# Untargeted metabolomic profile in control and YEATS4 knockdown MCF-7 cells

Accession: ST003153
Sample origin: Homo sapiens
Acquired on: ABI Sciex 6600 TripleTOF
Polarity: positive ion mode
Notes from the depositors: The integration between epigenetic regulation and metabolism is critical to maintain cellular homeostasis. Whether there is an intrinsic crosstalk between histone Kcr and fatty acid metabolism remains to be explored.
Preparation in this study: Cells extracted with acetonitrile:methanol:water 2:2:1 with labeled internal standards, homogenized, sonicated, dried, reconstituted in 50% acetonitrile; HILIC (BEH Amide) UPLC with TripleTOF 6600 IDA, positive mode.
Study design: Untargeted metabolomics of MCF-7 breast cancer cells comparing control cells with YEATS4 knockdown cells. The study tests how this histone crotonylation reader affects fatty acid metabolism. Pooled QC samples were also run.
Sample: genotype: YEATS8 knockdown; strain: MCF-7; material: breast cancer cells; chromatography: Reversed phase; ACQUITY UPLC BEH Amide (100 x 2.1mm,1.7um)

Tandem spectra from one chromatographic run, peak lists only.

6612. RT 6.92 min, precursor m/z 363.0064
74.064 / 159
83.064 / 159
84.081 / 159
96.072 / 265
97.080 / 159
113.077 / 159
124.088 / 289
136.068 / 999
247.103 / 265
262.158 / 489

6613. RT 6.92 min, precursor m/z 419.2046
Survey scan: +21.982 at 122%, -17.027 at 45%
71.086 / 425
72.084 / 283
116.087 / 567
122.075 / 283
123.056 / 283
136.070 / 425
149.030 / 425
229.092 / 283
247.108 / 283
419.203 / 999

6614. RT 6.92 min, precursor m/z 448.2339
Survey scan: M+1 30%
112.090 / 118
130.052 / 118
140.084 / 78
286.167 / 78
302.166 / 78
308.146 / 78
343.188 / 78
361.195 / 78
430.226 / 118
448.230 / 999

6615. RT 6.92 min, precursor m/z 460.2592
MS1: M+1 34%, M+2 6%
84.081 / 78
129.107 / 999
181.099 / 33
198.132 / 77
216.141 / 420
267.161 / 33
309.166 / 93
327.173 / 83
345.183 / 48
460.256 / 257

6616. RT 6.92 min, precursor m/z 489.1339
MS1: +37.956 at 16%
123.059 / 67
129.108 / 89
184.080 / 399
216.141 / 67
226.086 / 89
264.050 / 999
280.104 / 89
360.072 / 450
378.084 / 448
489.130 / 89

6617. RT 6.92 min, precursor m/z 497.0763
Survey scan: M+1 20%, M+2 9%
97.032 / 999
98.987 / 35
123.062 / 35
136.060 / 35
173.030 / 53
213.023 / 89
227.080 / 53
264.041 / 53
325.054 / 71
450.023 / 53

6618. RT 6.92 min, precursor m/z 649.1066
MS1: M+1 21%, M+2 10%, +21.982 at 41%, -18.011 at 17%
68.009 / 22
86.098 / 22
97.029 / 999
108.046 / 22
113.034 / 22
195.013 / 43
213.021 / 186
227.076 / 43
325.054 / 499
348.085 / 43

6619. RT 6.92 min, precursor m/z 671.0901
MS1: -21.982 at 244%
213.021 / 28
235.010 / 28
325.054 / 28
347.042 / 999
348.079 / 28
486.268 / 28
543.815 / 28
566.315 / 28
671.099 / 28

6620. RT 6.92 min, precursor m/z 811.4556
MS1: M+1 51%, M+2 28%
62.902 / 101
106.850 / 101
202.100 / 101
231.017 / 101
246.902 / 101
300.685 / 101
347.042 / 303
671.113 / 202
725.135 / 202
811.451 / 999

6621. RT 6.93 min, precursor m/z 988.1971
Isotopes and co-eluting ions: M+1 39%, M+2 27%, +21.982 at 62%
428.057 / 25
524.078 / 63
542.086 / 78
664.145 / 999
665.123 / 25
753.896 / 25
761.358 / 25
811.459 / 91
811.787 / 25
811.959 / 38

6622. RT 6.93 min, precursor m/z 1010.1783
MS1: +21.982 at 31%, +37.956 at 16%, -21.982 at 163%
348.085 / 49
524.074 / 49
542.102 / 49
546.052 / 73
564.070 / 999
664.141 / 480
686.123 / 911
870.106 / 73
888.128 / 162
1010.180 / 121

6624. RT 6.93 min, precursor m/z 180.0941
56.967 / 193
68.051 / 193
97.043 / 193
107.027 / 954
110.077 / 330
135.073 / 999
151.068 / 241
163.068 / 241
165.075 / 241
180.096 / 290

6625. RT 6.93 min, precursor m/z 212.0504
43.029 / 71
44.050 / 999
80.976 / 33
87.057 / 104
90.056 / 311
98.002 / 26
114.068 / 262
115.055 / 49
122.999 / 258
123.982 / 510

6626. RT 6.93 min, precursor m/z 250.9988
44.050 / 106
69.036 / 159
78.989 / 106
84.048 / 265
90.059 / 328
123.982 / 265
130.057 / 307
158.954 / 783
196.969 / 656
223.986 / 999

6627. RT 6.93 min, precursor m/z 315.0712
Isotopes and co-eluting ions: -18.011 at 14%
60.046 / 92
70.066 / 305
75.059 / 92
86.025 / 92
96.048 / 92
97.029 / 999
114.061 / 138
129.104 / 92
182.046 / 138
187.113 / 92

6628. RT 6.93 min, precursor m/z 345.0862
84.045 / 125
97.032 / 125
98.985 / 454
112.041 / 227
136.065 / 999
148.066 / 244
219.108 / 156
229.088 / 156
230.076 / 334
247.110 / 296

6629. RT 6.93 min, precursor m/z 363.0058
84.081 / 172
112.041 / 172
136.066 / 728
136.935 / 287
148.067 / 230
227.118 / 230
244.145 / 172
247.110 / 172
248.083 / 172
262.158 / 999

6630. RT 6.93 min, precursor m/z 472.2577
70.064 / 400
84.083 / 400
97.031 / 400
129.104 / 999
130.054 / 400
136.070 / 400
148.066 / 400
155.088 / 400
181.048 / 400
225.094 / 599

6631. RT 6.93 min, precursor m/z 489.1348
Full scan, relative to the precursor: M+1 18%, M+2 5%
184.078 / 273
226.088 / 42
264.048 / 999
280.102 / 34
360.077 / 344
378.090 / 136
489.139 / 49

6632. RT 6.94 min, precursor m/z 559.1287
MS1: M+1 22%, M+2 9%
136.066 / 408
180.100 / 28
184.080 / 76
246.040 / 28
264.046 / 200
348.082 / 999
360.077 / 91
378.079 / 47

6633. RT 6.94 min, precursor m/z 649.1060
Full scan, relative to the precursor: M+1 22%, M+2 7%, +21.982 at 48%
97.029 / 999
136.073 / 31
195.011 / 31
213.025 / 250
227.074 / 101
325.054 / 954
348.087 / 205
426.013 / 31

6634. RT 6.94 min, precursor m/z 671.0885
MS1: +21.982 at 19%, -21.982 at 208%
325.056 / 30
347.042 / 999
445.005 / 30
649.289 / 30

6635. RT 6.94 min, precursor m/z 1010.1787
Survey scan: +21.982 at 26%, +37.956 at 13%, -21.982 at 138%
250.104 / 75
347.037 / 496
397.046 / 75
546.059 / 75
564.073 / 999
664.141 / 75
686.120 / 941
870.110 / 113
888.136 / 150
1010.171 / 187

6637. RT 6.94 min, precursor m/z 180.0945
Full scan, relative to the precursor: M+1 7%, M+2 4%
95.064 / 183
107.026 / 999
110.074 / 625
135.073 / 775
138.070 / 486
151.063 / 173
152.061 / 318
163.071 / 343
165.067 / 332
180.092 / 274

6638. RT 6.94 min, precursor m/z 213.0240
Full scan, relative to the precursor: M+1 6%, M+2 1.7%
44.049 / 803
45.053 / 470
70.065 / 999
90.060 / 353
97.029 / 235
110.077 / 235
110.980 / 235
115.079 / 235
120.064 / 235
123.985 / 353

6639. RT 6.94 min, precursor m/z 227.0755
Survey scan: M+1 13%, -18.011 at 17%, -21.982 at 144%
43.016 / 500
44.047 / 500
55.018 / 500
68.029 / 500
70.067 / 999
96.052 / 999
110.074 / 999
150.130 / 999
168.148 / 999
210.093 / 999

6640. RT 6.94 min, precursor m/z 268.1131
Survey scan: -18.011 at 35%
60.046 / 373
67.057 / 133
69.036 / 133
73.028 / 200
81.033 / 133
85.032 / 359
106.054 / 797
136.063 / 999
158.954 / 200
223.986 / 708

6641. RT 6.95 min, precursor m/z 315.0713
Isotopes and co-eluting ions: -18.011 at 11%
60.045 / 136
69.035 / 109
70.069 / 182
75.059 / 82
84.084 / 54
96.047 / 136
97.031 / 999
114.056 / 136
117.070 / 82
132.067 / 54

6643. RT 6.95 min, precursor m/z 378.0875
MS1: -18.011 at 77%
69.034 / 35
97.032 / 999
98.987 / 35
113.041 / 71
138.054 / 35
166.078 / 53
184.078 / 409
223.144 / 35
240.139 / 35
264.046 / 135

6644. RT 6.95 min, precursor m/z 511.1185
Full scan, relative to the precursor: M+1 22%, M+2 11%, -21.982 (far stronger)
86.097 / 156
206.061 / 425
226.088 / 273
226.957 / 642
328.045 / 489
340.997 / 285
382.051 / 197
400.073 / 220
452.040 / 758
511.119 / 999

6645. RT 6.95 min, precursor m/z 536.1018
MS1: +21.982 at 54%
86.098 / 25
90.056 / 38
114.073 / 25
194.037 / 38
212.047 / 999
281.062 / 110
332.169 / 51
415.041 / 77
452.037 / 38
511.125 / 38

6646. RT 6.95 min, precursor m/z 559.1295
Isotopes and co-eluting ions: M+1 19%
136.066 / 294
212.051 / 36
216.020 / 25
348.082 / 999

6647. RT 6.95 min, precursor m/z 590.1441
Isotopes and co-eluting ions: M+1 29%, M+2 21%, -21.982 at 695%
79.084 / 37
136.068 / 92
216.020 / 37
317.044 / 55
348.082 / 226
428.010 / 73
443.091 / 221
461.094 / 264
572.126 / 572
590.142 / 999

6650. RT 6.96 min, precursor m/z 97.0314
40.063 / 856
41.933 / 856
45.044 / 856
47.046 / 856
49.987 / 856
51.026 / 856
52.018 / 856
53.082 / 856
56.050 / 999
67.938 / 999

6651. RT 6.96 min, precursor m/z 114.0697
41.039 / 116
42.034 / 116
43.031 / 348
44.052 / 999
68.053 / 232
72.041 / 116
79.041 / 116
96.030 / 116
97.020 / 116
98.962 / 116

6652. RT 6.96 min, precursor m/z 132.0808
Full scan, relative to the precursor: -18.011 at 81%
41.046 / 58
43.032 / 87
44.049 / 999
56.051 / 87
58.068 / 87
62.931 / 116
67.043 / 58
68.052 / 289
69.073 / 87
86.063 / 238

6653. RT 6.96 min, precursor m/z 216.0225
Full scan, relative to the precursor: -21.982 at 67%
44.053 / 500
50.005 / 500
70.066 / 500
72.079 / 500
84.044 / 999
86.100 / 500
101.046 / 999
103.977 / 500
118.091 / 500
129.100 / 500

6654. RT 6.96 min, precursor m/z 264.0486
56.050 / 450
86.100 / 599
97.031 / 749
112.056 / 450
116.019 / 300
124.998 / 300
134.026 / 450
162.951 / 450
184.076 / 749
242.928 / 999

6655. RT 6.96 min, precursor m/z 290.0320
44.049 / 358
58.066 / 268
58.998 / 179
70.066 / 358
90.058 / 999
98.097 / 179
114.067 / 268
175.122 / 268
182.968 / 590
183.952 / 358

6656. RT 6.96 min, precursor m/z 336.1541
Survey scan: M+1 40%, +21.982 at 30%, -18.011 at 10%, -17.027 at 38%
84.045 / 319
87.056 / 137
126.059 / 999
130.052 / 55
133.065 / 221
138.062 / 137
144.072 / 55
168.075 / 82
181.072 / 82
204.099 / 55

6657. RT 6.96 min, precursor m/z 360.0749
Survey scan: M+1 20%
47.061 / 93
70.067 / 279
84.048 / 186
97.028 / 186
126.058 / 186
134.043 / 186
184.082 / 999
215.883 / 186
245.178 / 186
264.050 / 372

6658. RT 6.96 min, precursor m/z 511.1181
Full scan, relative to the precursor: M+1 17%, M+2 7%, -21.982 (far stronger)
86.098 / 348
134.035 / 197
206.065 / 461
226.088 / 180
226.955 / 999
286.031 / 190
328.045 / 375
340.989 / 287
400.059 / 256
452.040 / 905

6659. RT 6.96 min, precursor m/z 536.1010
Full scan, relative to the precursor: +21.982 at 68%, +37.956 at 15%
97.026 / 46
147.069 / 61
206.073 / 61
212.049 / 999
223.072 / 46
281.062 / 123
333.166 / 76
415.047 / 76
452.046 / 76
511.103 / 92

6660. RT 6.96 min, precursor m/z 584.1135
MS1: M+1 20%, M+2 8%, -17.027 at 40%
97.031 / 999
227.074 / 66
274.983 / 136
292.990 / 79
307.049 / 109
405.024 / 541

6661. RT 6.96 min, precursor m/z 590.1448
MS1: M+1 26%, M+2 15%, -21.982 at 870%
97.032 / 261
274.976 / 70
278.080 / 70
405.024 / 393
427.017 / 176
428.013 / 358
443.085 / 253
461.100 / 236
572.136 / 532
590.142 / 999

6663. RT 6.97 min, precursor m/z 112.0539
52.021 / 126
54.038 / 126
67.035 / 251
68.015 / 251
69.047 / 126
70.042 / 126
73.042 / 126
94.048 / 251
95.025 / 999
112.056 / 251

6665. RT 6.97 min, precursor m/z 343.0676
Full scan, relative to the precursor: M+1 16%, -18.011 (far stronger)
70.066 / 94
72.084 / 651
84.046 / 384
88.042 / 460
97.031 / 999
98.031 / 714
102.057 / 226
113.037 / 108
130.052 / 399
148.067 / 354

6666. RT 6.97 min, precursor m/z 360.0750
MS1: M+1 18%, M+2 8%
70.066 / 310
86.101 / 155
97.033 / 232
98.033 / 232
114.041 / 155
115.090 / 155
181.103 / 232
184.074 / 999
245.121 / 232
264.046 / 232

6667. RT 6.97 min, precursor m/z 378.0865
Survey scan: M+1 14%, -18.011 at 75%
70.071 / 47
74.061 / 23
86.100 / 70
125.004 / 47
130.089 / 47
166.080 / 93
184.080 / 999
215.145 / 47
246.037 / 47
264.050 / 692

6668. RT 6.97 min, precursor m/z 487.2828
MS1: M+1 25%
70.066 / 35
129.104 / 11
212.146 / 13
226.128 / 18
326.195 / 51
381.197 / 21
398.225 / 26
416.244 / 96
470.253 / 37
487.282 / 999

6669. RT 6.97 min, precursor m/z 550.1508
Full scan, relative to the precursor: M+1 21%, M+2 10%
177.040 / 999
231.053 / 373
243.051 / 311
245.071 / 181
271.031 / 97
306.089 / 136
421.107 / 515
475.111 / 185
487.282 / 186
550.145 / 139

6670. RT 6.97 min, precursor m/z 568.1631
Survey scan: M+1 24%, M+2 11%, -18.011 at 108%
177.039 / 999
211.074 / 71
231.053 / 248
243.053 / 164
245.068 / 126
271.029 / 74
306.085 / 186
421.104 / 946
475.114 / 255
550.151 / 501

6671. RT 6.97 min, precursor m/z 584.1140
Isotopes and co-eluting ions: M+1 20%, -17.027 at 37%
97.031 / 999
177.035 / 29
227.076 / 47
274.981 / 129
292.992 / 91
307.042 / 98
405.030 / 472
421.104 / 49
550.151 / 32

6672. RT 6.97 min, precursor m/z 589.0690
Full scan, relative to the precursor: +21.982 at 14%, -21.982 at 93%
97.028 / 63
200.939 / 29
249.056 / 27
296.963 / 70
307.039 / 20
314.970 / 20
329.026 / 34
347.036 / 50
405.030 / 45
427.008 / 999

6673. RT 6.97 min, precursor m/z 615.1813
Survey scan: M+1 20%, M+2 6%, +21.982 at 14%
112.054 / 999
324.071 / 423
427.005 / 24

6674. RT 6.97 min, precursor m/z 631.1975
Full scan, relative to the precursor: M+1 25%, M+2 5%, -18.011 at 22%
112.056 / 165
324.074 / 67
327.094 / 999

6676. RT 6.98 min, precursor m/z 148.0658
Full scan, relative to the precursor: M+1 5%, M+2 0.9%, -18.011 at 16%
41.040 / 108
42.044 / 54
56.051 / 291
57.056 / 54
64.933 / 36
74.010 / 36
84.046 / 999
85.049 / 350
106.908 / 36

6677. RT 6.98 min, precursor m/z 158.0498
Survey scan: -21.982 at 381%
41.036 / 102
43.021 / 204
44.050 / 102
57.052 / 204
83.062 / 204
84.046 / 999
85.058 / 204
98.980 / 204
110.071 / 306
112.079 / 204

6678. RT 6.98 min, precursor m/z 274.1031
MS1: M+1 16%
84.046 / 302
98.099 / 227
99.057 / 227
107.060 / 227
112.051 / 227
121.033 / 999
125.026 / 227
151.044 / 302
153.068 / 227
179.038 / 302

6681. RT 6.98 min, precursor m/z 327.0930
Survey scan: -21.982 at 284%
84.046 / 311
88.042 / 639
97.031 / 229
98.985 / 201
102.058 / 461
130.054 / 526
148.066 / 370
170.048 / 244
198.043 / 999
327.089 / 293

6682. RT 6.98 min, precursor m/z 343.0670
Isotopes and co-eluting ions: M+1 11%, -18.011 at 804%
69.034 / 45
70.067 / 61
72.084 / 815
97.031 / 955
98.034 / 999
113.043 / 45
114.038 / 76
175.123 / 61
198.043 / 61
245.093 / 45

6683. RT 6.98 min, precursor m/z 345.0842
97.032 / 71
112.041 / 159
136.068 / 999
148.066 / 78
176.060 / 82
190.077 / 58
219.106 / 226
229.090 / 70
230.074 / 290
247.103 / 407

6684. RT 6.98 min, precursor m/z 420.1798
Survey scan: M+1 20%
86.098 / 34
97.028 / 48
98.985 / 26
104.109 / 999
116.075 / 69
125.006 / 26
136.065 / 34
184.076 / 47
258.114 / 880
420.185 / 128

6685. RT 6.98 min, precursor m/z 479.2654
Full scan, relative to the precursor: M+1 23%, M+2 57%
70.065 / 45
104.104 / 36
126.056 / 27
144.069 / 36
158.101 / 27
258.121 / 67
259.156 / 119
276.178 / 396
359.213 / 36
479.268 / 999

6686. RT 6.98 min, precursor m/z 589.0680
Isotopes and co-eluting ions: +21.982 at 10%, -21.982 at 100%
200.937 / 48
249.056 / 27
296.963 / 36
329.029 / 48
347.039 / 24
427.011 / 999
479.265 / 25

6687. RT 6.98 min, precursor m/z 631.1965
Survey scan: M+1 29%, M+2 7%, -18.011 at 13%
170.046 / 52
327.089 / 999
427.005 / 140

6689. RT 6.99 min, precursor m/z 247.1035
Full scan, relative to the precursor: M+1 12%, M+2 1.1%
84.045 / 44
119.039 / 38
136.068 / 999
148.066 / 92
190.083 / 21
230.083 / 21

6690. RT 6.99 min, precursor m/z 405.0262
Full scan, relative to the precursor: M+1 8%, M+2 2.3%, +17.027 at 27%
69.036 / 28
97.031 / 999
113.037 / 50
136.066 / 129

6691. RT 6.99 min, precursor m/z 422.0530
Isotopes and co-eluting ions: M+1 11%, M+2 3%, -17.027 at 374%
97.031 / 999
113.037 / 32
227.072 / 34

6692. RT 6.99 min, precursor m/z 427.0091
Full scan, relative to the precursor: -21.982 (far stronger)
97.031 / 999
113.040 / 61
136.070 / 351
137.068 / 348
200.941 / 102
227.078 / 102
249.060 / 81
329.029 / 61
347.039 / 151
386.034 / 61

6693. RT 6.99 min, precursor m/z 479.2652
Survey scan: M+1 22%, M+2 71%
137.067 / 24
138.057 / 24
175.125 / 32
204.097 / 32
258.169 / 32
259.152 / 81
276.178 / 477
359.216 / 46
461.258 / 24
479.265 / 999

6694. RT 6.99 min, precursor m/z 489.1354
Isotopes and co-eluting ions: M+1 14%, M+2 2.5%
184.080 / 256
226.093 / 52
264.051 / 999
280.106 / 42
360.080 / 338
378.092 / 123
489.133 / 44

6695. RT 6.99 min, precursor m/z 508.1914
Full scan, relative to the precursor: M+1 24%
156.070 / 315
173.097 / 999
184.080 / 238
233.064 / 171
264.053 / 671
308.107 / 149
360.066 / 345
361.129 / 154
378.082 / 190
508.188 / 144

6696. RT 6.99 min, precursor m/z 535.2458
70.070 / 51
124.085 / 51
138.056 / 51
173.099 / 101
186.086 / 101
199.115 / 76
204.097 / 76
227.108 / 357
332.162 / 999
535.253 / 101

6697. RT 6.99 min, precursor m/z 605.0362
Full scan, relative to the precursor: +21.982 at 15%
180.094 / 975
186.086 / 123
204.095 / 410
312.933 / 123
332.159 / 93
363.011 / 154
378.957 / 123
442.973 / 999
450.020 / 123
605.035 / 123

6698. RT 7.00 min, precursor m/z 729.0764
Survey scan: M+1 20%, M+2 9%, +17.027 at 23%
97.032 / 999
180.092 / 113
213.027 / 150
227.070 / 113
292.990 / 150
307.047 / 150
325.056 / 722
405.027 / 878
442.985 / 150
729.077 / 150

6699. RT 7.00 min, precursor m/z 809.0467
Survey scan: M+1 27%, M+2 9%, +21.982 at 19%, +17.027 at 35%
97.031 / 894
274.977 / 99
292.997 / 99
307.054 / 99
325.056 / 99
372.278 / 99
405.025 / 999
484.995 / 302
501.053 / 99
729.414 / 148

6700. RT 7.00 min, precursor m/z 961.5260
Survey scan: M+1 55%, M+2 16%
211.152 / 12
257.118 / 12
280.193 / 12
324.054 / 12
337.108 / 12
346.050 / 12
347.045 / 12
348.087 / 12
809.459 / 24
961.539 / 999

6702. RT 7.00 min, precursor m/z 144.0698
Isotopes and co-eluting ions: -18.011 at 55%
43.019 / 500
55.022 / 500
55.936 / 500
69.030 / 500
70.071 / 500
81.040 / 500
89.898 / 999
98.059 / 500
102.922 / 500
144.073 / 500

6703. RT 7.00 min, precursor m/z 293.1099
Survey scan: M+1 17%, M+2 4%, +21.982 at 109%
42.035 / 32
56.049 / 32
74.061 / 127
86.062 / 146
88.041 / 132
102.057 / 63
104.072 / 79
114.058 / 317
132.070 / 999
160.065 / 595

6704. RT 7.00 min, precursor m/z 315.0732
70.066 / 424
84.080 / 110
96.048 / 147
97.031 / 999
114.058 / 183
132.068 / 183
137.106 / 147
160.067 / 183
182.050 / 587
257.086 / 663

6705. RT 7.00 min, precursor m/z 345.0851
112.044 / 246
136.065 / 999
148.066 / 94
176.060 / 110
190.085 / 97
202.076 / 56
219.104 / 159
229.093 / 131
230.079 / 317
247.101 / 444

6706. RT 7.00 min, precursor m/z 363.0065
112.042 / 83
136.066 / 999
136.935 / 63
148.067 / 104
176.068 / 63
191.073 / 117
219.106 / 83
230.076 / 171
247.103 / 378
248.081 / 104

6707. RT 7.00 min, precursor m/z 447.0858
97.028 / 31
112.054 / 999
324.072 / 54

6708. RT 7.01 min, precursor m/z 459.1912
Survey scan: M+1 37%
84.047 / 221
102.057 / 442
112.053 / 999
148.067 / 552
180.090 / 331
183.083 / 331
184.075 / 331
241.090 / 552
244.174 / 331
259.107 / 331

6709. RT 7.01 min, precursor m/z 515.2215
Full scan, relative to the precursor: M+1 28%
180.096 / 999

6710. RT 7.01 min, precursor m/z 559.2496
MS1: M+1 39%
136.070 / 60
168.069 / 30
180.094 / 999
348.082 / 330

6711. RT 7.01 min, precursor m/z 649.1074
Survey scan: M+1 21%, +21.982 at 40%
97.033 / 868
128.001 / 102
132.089 / 102
135.089 / 102
180.100 / 203
213.031 / 203
226.076 / 203
325.059 / 999
348.090 / 926
509.243 / 203

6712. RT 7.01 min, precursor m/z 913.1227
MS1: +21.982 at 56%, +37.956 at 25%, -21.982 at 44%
97.035 / 82
213.027 / 164
259.215 / 82
325.072 / 82
347.032 / 82
427.017 / 999
589.085 / 894
612.125 / 164
671.092 / 164
751.071 / 501

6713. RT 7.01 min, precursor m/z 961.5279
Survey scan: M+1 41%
51.985 / 16
104.064 / 16
125.905 / 16
214.990 / 16
223.747 / 16
244.167 / 16
288.096 / 16
292.180 / 16
427.029 / 32
961.526 / 999

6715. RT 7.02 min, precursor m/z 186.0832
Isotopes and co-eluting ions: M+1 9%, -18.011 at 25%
53.039 / 500
56.050 / 500
80.052 / 749
81.036 / 749
84.046 / 749
96.047 / 999
97.035 / 749
98.063 / 749
138.059 / 749
144.074 / 749

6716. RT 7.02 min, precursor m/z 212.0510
43.031 / 73
44.050 / 999
45.034 / 73
61.978 / 36
67.980 / 36
90.059 / 240
104.984 / 73
114.068 / 284
122.999 / 182
123.985 / 471

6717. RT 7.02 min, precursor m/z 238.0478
58.997 / 264
73.028 / 396
74.007 / 396
74.989 / 264
86.007 / 264
86.991 / 264
102.986 / 999
120.998 / 659
132.012 / 396
184.011 / 396

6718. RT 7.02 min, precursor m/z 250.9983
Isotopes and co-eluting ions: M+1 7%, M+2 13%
59.056 / 86
70.067 / 86
72.081 / 86
73.031 / 86
84.045 / 129
130.054 / 215
152.077 / 129
158.953 / 254
196.974 / 447
223.982 / 999

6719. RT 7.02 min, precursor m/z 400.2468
70.064 / 401
86.101 / 401
97.031 / 803
100.078 / 401
116.073 / 401
248.176 / 602
250.114 / 803
251.113 / 602
254.174 / 803
400.250 / 999

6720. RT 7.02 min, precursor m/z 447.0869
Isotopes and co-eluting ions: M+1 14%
97.031 / 49
112.054 / 999
324.068 / 49

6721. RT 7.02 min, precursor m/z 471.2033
95.024 / 79
97.032 / 53
102.057 / 79
112.053 / 999
123.060 / 53
147.080 / 79
225.098 / 79
227.116 / 79
273.117 / 79
324.071 / 106

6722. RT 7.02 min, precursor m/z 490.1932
115.088 / 346
201.088 / 213
241.139 / 287
264.045 / 374
265.051 / 379
273.127 / 674
322.161 / 419
357.199 / 567
361.080 / 286
375.212 / 999

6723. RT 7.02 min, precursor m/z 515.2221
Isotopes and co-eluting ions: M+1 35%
180.092 / 999
265.044 / 21
375.228 / 28
490.245 / 268

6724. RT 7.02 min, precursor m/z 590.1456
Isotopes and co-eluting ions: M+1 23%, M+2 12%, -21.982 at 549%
180.092 / 60
296.099 / 35
317.036 / 26
427.016 / 44
428.010 / 84
443.082 / 129
461.094 / 211
515.114 / 26
572.132 / 297
590.141 / 999

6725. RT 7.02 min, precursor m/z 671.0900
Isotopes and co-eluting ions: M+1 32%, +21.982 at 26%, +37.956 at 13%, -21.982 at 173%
74.013 / 41
86.102 / 41
113.092 / 41
324.056 / 124
347.034 / 999
370.079 / 83
443.088 / 83
461.106 / 124
572.135 / 207
590.152 / 788

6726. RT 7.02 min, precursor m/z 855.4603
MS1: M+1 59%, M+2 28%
55.996 / 32
218.881 / 32
222.099 / 32
286.076 / 32
306.121 / 32
347.044 / 130
360.124 / 32
365.930 / 32
370.081 / 32
855.459 / 999

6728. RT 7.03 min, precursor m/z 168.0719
42.032 / 250
44.972 / 250
81.050 / 250
94.065 / 250
95.064 / 999
96.046 / 250
97.085 / 250
99.045 / 250
107.060 / 250
150.052 / 500

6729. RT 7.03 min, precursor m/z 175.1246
42.034 / 38
60.056 / 161
68.052 / 38
70.067 / 999
71.048 / 76
84.090 / 38
98.062 / 38
101.020 / 38
116.078 / 38
130.107 / 38

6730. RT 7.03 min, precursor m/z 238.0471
73.028 / 212
74.989 / 283
102.989 / 487
114.002 / 283
120.998 / 999
126.061 / 354
128.022 / 283
132.015 / 613
138.001 / 283
184.009 / 499

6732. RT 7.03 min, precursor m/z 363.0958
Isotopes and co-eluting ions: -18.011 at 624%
60.046 / 49
110.071 / 49
112.047 / 74
136.063 / 999
176.064 / 123
229.088 / 74
230.074 / 140
247.101 / 222
248.087 / 178
346.066 / 98

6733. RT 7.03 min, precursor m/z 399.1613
70.066 / 240
97.032 / 240
100.079 / 180
102.055 / 300
136.065 / 579
199.112 / 180
227.116 / 180
250.106 / 999
298.114 / 300
302.146 / 300

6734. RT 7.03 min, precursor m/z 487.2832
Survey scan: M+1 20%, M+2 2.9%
70.067 / 31
129.107 / 20
229.137 / 14
237.147 / 17
326.189 / 57
383.214 / 14
398.225 / 17
416.244 / 118
470.255 / 43
487.284 / 999

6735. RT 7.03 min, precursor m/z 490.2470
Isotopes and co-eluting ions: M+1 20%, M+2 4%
184.082 / 54
241.139 / 77
264.052 / 68
273.127 / 48
357.199 / 47
361.077 / 57
375.214 / 91
455.210 / 42
487.291 / 111
490.249 / 999

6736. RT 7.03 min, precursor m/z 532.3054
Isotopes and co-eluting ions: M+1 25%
143.020 / 117
175.118 / 47
184.080 / 94
225.176 / 47
273.127 / 47
312.188 / 47
313.179 / 47
375.209 / 70
490.233 / 401
532.300 / 999

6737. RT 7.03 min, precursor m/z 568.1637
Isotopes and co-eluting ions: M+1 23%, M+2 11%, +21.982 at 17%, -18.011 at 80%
177.037 / 942
211.078 / 87
231.051 / 278
243.050 / 191
245.066 / 98
271.031 / 76
306.084 / 205
421.101 / 999
475.114 / 273
550.148 / 451

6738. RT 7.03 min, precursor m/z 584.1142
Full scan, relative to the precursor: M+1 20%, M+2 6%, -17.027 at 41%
97.031 / 999
177.038 / 112
227.074 / 54
245.068 / 51
274.974 / 138
292.992 / 213
307.039 / 155
405.024 / 743
421.095 / 150
550.148 / 115

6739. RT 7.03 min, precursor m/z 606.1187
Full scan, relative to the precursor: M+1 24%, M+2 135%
97.032 / 999
120.068 / 171
202.076 / 341
403.196 / 849
405.024 / 861
444.000 / 256
459.053 / 341
477.141 / 614
547.044 / 256
588.098 / 835

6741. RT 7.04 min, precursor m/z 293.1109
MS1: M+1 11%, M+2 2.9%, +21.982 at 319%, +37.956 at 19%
56.053 / 34
60.044 / 46
74.062 / 174
86.063 / 154
88.043 / 108
102.060 / 34
104.074 / 34
114.058 / 222
132.071 / 999
160.066 / 626

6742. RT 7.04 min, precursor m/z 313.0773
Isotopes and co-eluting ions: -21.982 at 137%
88.039 / 211
112.091 / 211
114.052 / 211
132.068 / 999
149.030 / 211
156.038 / 211
160.066 / 422
180.033 / 211
198.047 / 316
219.089 / 211

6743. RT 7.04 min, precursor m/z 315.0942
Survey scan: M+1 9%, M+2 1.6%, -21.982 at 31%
70.066 / 48
72.081 / 14
97.032 / 32
137.109 / 18
154.024 / 18
182.047 / 234
239.073 / 42
256.079 / 23
257.083 / 144
315.094 / 999

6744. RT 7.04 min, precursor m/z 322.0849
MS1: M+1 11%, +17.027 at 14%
84.048 / 84
130.054 / 73
135.057 / 68
153.068 / 69
155.083 / 701
156.096 / 97
181.066 / 999
182.078 / 94
256.104 / 135
315.094 / 149

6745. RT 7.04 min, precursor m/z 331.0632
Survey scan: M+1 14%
84.081 / 547
98.985 / 683
123.060 / 934
126.024 / 410
129.105 / 410
155.086 / 683
163.062 / 410
181.070 / 954
207.053 / 999
225.066 / 683
